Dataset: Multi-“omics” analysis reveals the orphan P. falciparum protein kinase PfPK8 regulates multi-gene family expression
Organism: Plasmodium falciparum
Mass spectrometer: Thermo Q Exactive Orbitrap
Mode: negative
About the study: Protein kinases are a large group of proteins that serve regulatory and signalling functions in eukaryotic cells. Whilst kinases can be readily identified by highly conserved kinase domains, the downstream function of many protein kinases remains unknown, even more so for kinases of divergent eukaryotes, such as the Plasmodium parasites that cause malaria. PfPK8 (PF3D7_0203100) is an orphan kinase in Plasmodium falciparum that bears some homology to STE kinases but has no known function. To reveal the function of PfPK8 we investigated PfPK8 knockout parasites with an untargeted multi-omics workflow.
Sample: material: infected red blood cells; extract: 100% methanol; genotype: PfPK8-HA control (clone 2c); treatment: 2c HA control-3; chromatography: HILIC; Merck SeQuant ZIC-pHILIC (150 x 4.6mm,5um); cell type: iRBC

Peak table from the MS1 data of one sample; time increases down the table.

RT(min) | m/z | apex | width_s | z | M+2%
13.01 | 191.067 | 1.5e5 | 19 | - | -
13.01 | 218.022 | 9.0e4 | 10 | - | -
13.03 | 112.994 | 4.9e5 | 13 | - | -
13.03 | 112.971 | 9.0e4 | 11 | - | -
13.03 | 99.045 | 5.5e4 | 48 | - | -
13.03 | 122.025 | 5.2e4 | 13 | - | -
13.04 | 242.041 | 5.6e4 | 9 | - | -
13.06 | 319.080 | 8.1e4 | 17 | - | -
13.06 | 311.100 | 6.5e4 | 14 | - | -
13.06 | 331.072 | 5.0e4 | 14 | - | -
13.09 | 112.977 | 4.1e5 | 14 | - | -
13.09 | 171.103 | 1.1e5 | 85 | - | -
13.09 | 116.929 | 5.4e4 | 36 | - | -
13.11 | 268.105 | 2.0e5 | 15 | 1 | -
13.11 | 399.250 | 1.3e5 | 41 | - | -
13.11 | 113.002 | 8.5e4 | 8 | - | -
13.12 | 250.081 | 1.1e5 | 12 | - | -
13.12 | 112.999 | 8.4e4 | 6 | - | -
13.12 | 269.248 | 6.2e4 | 38 | - | -
13.12 | 197.055 | 5.8e4 | 17 | - | -
13.14 | 739.498 | 4.5e5 | 61 | - | -
13.14 | 664.117 | 3.1e5 | 13 | 1 | -
13.14 | 364.118 | 2.7e5 | 14 | 1 | -
13.14 | 210.088 | 7.4e4 | 16 | - | -
13.14 | 632.172 | 7.1e4 | 40 | 1 | -
13.14 | 117.056 | 5.2e4 | 29 | - | -
13.15 | 452.332 | 2.8e5 | 63 | - | -
13.15 | 211.001 | 1.6e5 | 12 | - | -
13.15 | 228.123 | 9.9e4 | 14 | - | -
13.15 | 312.082 | 9.7e4 | 11 | - | -
13.15 | 663.105 | 9.0e4 | 34 | - | -
13.17 | 123.902 | 3.3e5 | 175 | - | -
13.17 | 487.254 | 1.8e5 | 13 | - | -
13.17 | 226.164 | 1.0e5 | 61 | 1 | -
13.17 | 248.022 | 5.8e4 | 20 | - | -
13.17 | 229.155 | 5.3e4 | 30 | - | -
13.19 | 125.900 | 2.0e5 | 71 | - | -
13.19 | 116.960 | 1.2e5 | 32 | - | -
13.19 | 369.251 | 8.6e4 | 35 | - | -
13.19 | 142.051 | 6.5e4 | 58 | - | -
13.19 | 452.038 | 6.3e4 | 11 | - | -
13.19 | 524.059 | 5.3e4 | 14 | - | -
13.21 | 511.111 | 2.9e5 | 12 | 1 | -
13.22 | 100.985 | 2.4e5 | 58 | - | -
13.22 | 112.997 | 2.1e5 | 27 | - | -
13.22 | 515.329 | 1.7e5 | 31 | - | -
13.22 | 646.107 | 1.6e5 | 12 | - | -
13.22 | 241.156 | 1.5e5 | 40 | - | -
13.22 | 288.120 | 8.1e4 | 13 | - | -
13.24 | 662.102 | 3.5e5 | 31 | - | -
13.24 | 516.231 | 2.4e5 | 14 | 1 | -
13.24 | 143.083 | 1.6e5 | 65 | - | -
13.24 | 475.149 | 6.7e4 | 21 | - | -
13.24 | 510.268 | 5.6e4 | 13 | - | -
13.25 | 144.976 | 1.0e5 | 34 | - | -
13.25 | 242.187 | 7.0e4 | 34 | - | -
13.29 | 513.329 | 4.8e5 | 59 | - | -
13.29 | 345.141 | 9.2e4 | 18 | - | -
13.29 | 131.035 | 9.0e4 | 56 | - | -
13.29 | 289.068 | 8.4e4 | 16 | - | -
13.29 | 329.062 | 6.1e4 | 21 | - | -
13.29 | 257.612 | 6.1e4 | 12 | 2 | -
13.29 | 127.897 | 5.9e4 | 42 | - | -
13.31 | 740.497 | 3.3e5 | 33 | - | -
13.31 | 98.967 | 2.2e5 | 5 | - | -
13.31 | 213.161 | 1.3e5 | 62 | 1 | -
13.31 | 147.030 | 1.3e5 | 73 | - | -
13.31 | 540.053 | 8.2e4 | 34 | - | -
13.31 | 160.949 | 8.1e4 | 29 | - | -
13.31 | 122.968 | 7.9e4 | 26 | - | -
13.31 | 453.335 | 5.5e4 | 32 | - | -
13.32 | 164.039 | 2.7e5 | 11 | - | -
13.32 | 909.604 | 6.6e4 | 11 | 1 | -
13.32 | 858.845 | 5.3e4 | 16 | 2 | -
13.32 | 548.222 | 5.2e4 | 11 | - | -
13.34 | 328.059 | 4.8e5 | 23 | - | -
13.34 | 350.041 | 7.3e4 | 20 | - | -
13.34 | 533.106 | 6.3e4 | 36 | - | -
13.36 | 444.247 | 1.5e5 | 16 | 1 | -
13.36 | 344.033 | 1.1e5 | 14 | - | -
13.36 | 253.081 | 1.0e5 | 11 | - | -
13.38 | 630.274 | 4.2e5 | 14 | 1 | -
13.38 | 741.498 | 1.4e5 | 32 | - | -
13.38 | 766.107 | 1.0e5 | 12 | 1 | -
13.38 | 309.109 | 8.8e4 | 16 | - | -
13.38 | 635.142 | 8.0e4 | 12 | 1 | -
13.38 | 306.090 | 7.1e4 | 14 | - | -
13.38 | 619.237 | 5.6e4 | 14 | - | -
13.39 | 613.160 | 1.1e5 | 15 | - | -
13.39 | 683.435 | 8.6e4 | 14 | 1 | -
13.41 | 471.105 | 3.8e5 | 47 | 1 | -
13.41 | 218.078 | 1.2e5 | 13 | - | -
13.41 | 382.550 | 6.9e4 | 9 | - | -
13.41 | 231.123 | 5.1e4 | 9 | - | -
13.42 | 412.031 | 1.6e5 | 45 | - | -
13.42 | 360.152 | 1.1e5 | 11 | - | -
13.44 | 211.084 | 4.5e5 | 12 | 1 | -
13.44 | 675.122 | 1.7e5 | 21 | - | -
13.44 | 314.634 | 1.0e5 | 13 | - | -
13.46 | 346.011 | 2.1e5 | 4 | - | -
13.46 | 578.161 | 1.0e5 | 9 | - | -
13.46 | 390.019 | 6.8e4 | 19 | - | -
13.48 | 94.980 | 4.8e5 | 61 | - | -
13.48 | 150.023 | 8.3e4 | 15 | - | -
13.48 | 164.072 | 5.1e4 | 53 | - | -
13.49 | 676.124 | 5.3e4 | 18 | - | -
13.51 | 112.994 | 3.5e5 | 4 | - | -
13.51 | 307.034 | 2.6e5 | 14 | 1 | -
13.51 | 112.979 | 1.9e5 | 12 | - | -
13.51 | 218.067 | 1.8e5 | 14 | - | -
13.51 | 306.113 | 1.0e5 | 9 | - | -
13.51 | 1022.184 | 8.1e4 | 16 | 1 | -
13.53 | 346.100 | 5.0e5 | 5 | 1 | -
13.53 | 346.020 | 3.3e5 | 12 | - | -
13.53 | 345.998 | 2.5e5 | 4 | - | -
13.53 | 248.033 | 2.4e5 | 16 | - | -
13.53 | 424.033 | 1.1e5 | 17 | - | -
13.53 | 558.146 | 9.0e4 | 14 | - | -
13.53 | 259.057 | 8.0e4 | 9 | - | -
13.54 | 592.141 | 1.9e5 | 10 | 1 | -
13.54 | 1000.203 | 1.9e5 | 12 | 1 | 19
13.54 | 1024.559 | 1.1e5 | 17 | 1 | 29
13.54 | 654.096 | 6.1e4 | 10 | - | -
13.54 | 549.297 | 5.8e4 | 6 | - | -
13.56 | 1040.182 | 4.8e5 | 9 | 1 | 18
13.56 | 134.048 | 4.8e5 | 16 | - | -
13.56 | 715.100 | 3.8e5 | 15 | 1 | 6
13.56 | 1062.164 | 2.6e5 | 10 | 1 | -
13.56 | 211.001 | 2.3e5 | 13 | - | -
13.56 | 798.392 | 1.5e5 | 15 | 1 | -
13.56 | 818.169 | 1.2e5 | 17 | - | -
13.56 | 557.143 | 1.1e5 | 21 | - | -
13.56 | 86.514 | 1.1e5 | 12 | - | -
13.56 | 112.999 | 1.0e5 | 17 | - | -
13.56 | 366.130 | 8.3e4 | 15 | - | -
13.56 | 444.027 | 7.7e4 | 17 | - | -
13.56 | 96.966 | 6.5e4 | 11 | - | -
13.56 | 753.087 | 6.1e4 | 8 | - | -
13.56 | 742.540 | 6.1e4 | 33 | - | -
13.57 | 384.012 | 1.6e5 | 18 | - | -
13.57 | 172.524 | 1.3e5 | 12 | - | -
13.57 | 1077.241 | 9.1e4 | 10 | - | -
13.57 | 386.036 | 8.9e4 | 18 | - | -
13.57 | 213.017 | 8.4e4 | 12 | - | -
13.57 | 731.076 | 8.2e4 | 12 | 1 | -
13.59 | 595.097 | 1.1e5 | 12 | - | -
13.59 | 346.124 | 1.1e5 | 13 | - | -
13.59 | 230.022 | 6.9e4 | 12 | - | -
13.59 | 752.159 | 6.2e4 | 9 | - | -
13.61 | 622.151 | 4.9e5 | 11 | 1 | -
13.61 | 257.078 | 1.1e5 | 13 | - | -
13.61 | 345.974 | 6.3e4 | 11 | - | -
13.64 | 112.993 | 3.3e5 | 4 | - | -
13.64 | 112.975 | 2.2e5 | 7 | - | -
13.65 | 487.252 | 2.4e5 | 13 | 1 | -
13.65 | 241.012 | 7.8e4 | 12 | - | -
13.67 | 96.969 | 5.0e5 | 28 | - | -
13.67 | 542.114 | 4.5e5 | 10 | 1 | -
13.67 | 493.109 | 1.4e5 | 13 | - | -
13.67 | 129.092 | 9.2e4 | 70 | - | -
13.67 | 245.089 | 9.1e4 | 15 | - | -
13.67 | 405.096 | 7.8e4 | 17 | - | -
13.67 | 593.126 | 5.6e4 | 11 | - | -
13.67 | 591.231 | 5.3e4 | 5 | - | -
13.69 | 471.146 | 1.7e5 | 9 | 1 | -
13.69 | 103.999 | 5.7e4 | 16 | - | -
13.69 | 193.051 | 5.3e4 | 11 | - | -
13.70 | 515.091 | 9.6e4 | 12 | - | -
13.70 | 564.096 | 7.5e4 | 8 | - | -
13.70 | 698.398 | 5.9e4 | 12 | - | -
13.74 | 391.109 | 4.0e5 | 11 | 1 | -
13.74 | 228.052 | 2.1e5 | 14 | - | -
13.74 | 217.033 | 1.6e5 | 11 | - | -
13.74 | 112.997 | 1.4e5 | 11 | - | -
13.74 | 873.556 | 9.3e4 | 14 | 1 | -
13.74 | 417.163 | 7.2e4 | 19 | - | -
13.74 | 134.865 | 6.6e4 | 16 | - | -
13.74 | 502.134 | 6.4e4 | 12 | - | -
13.74 | 477.185 | 5.9e4 | 13 | - | -
13.74 | 228.099 | 5.2e4 | 13 | - | -
13.75 | 112.977 | 3.0e5 | 15 | - | -
13.77 | 195.069 | 1.7e5 | 5 | - | -
13.77 | 195.027 | 9.7e4 | 9 | - | -
13.77 | 364.087 | 7.9e4 | 8 | - | -
13.77 | 246.088 | 7.2e4 | 10 | - | -
13.77 | 129.019 | 6.2e4 | 25 | - | -
13.77 | 185.082 | 5.4e4 | 14 | - | -
13.79 | 647.387 | 2.1e5 | 13 | 1 | -
13.79 | 714.479 | 5.8e4 | 12 | - | -
13.79 | 304.115 | 5.4e4 | 15 | - | -
13.79 | 208.020 | 5.3e4 | 8 | - | -
13.79 | 715.472 | 5.2e4 | 13 | 1 | -
13.80 | 168.028 | 4.1e5 | 12 | - | -
13.80 | 131.046 | 3.6e5 | 14 | - | -
13.80 | 824.551 | 8.5e4 | 11 | 1 | -
13.80 | 184.002 | 8.1e4 | 12 | - | -
13.80 | 332.110 | 7.2e4 | 11 | - | -
13.80 | 173.045 | 6.4e4 | 11 | - | -
13.80 | 357.134 | 6.0e4 | 11 | - | -
13.80 | 214.832 | 5.1e4 | 19 | - | -
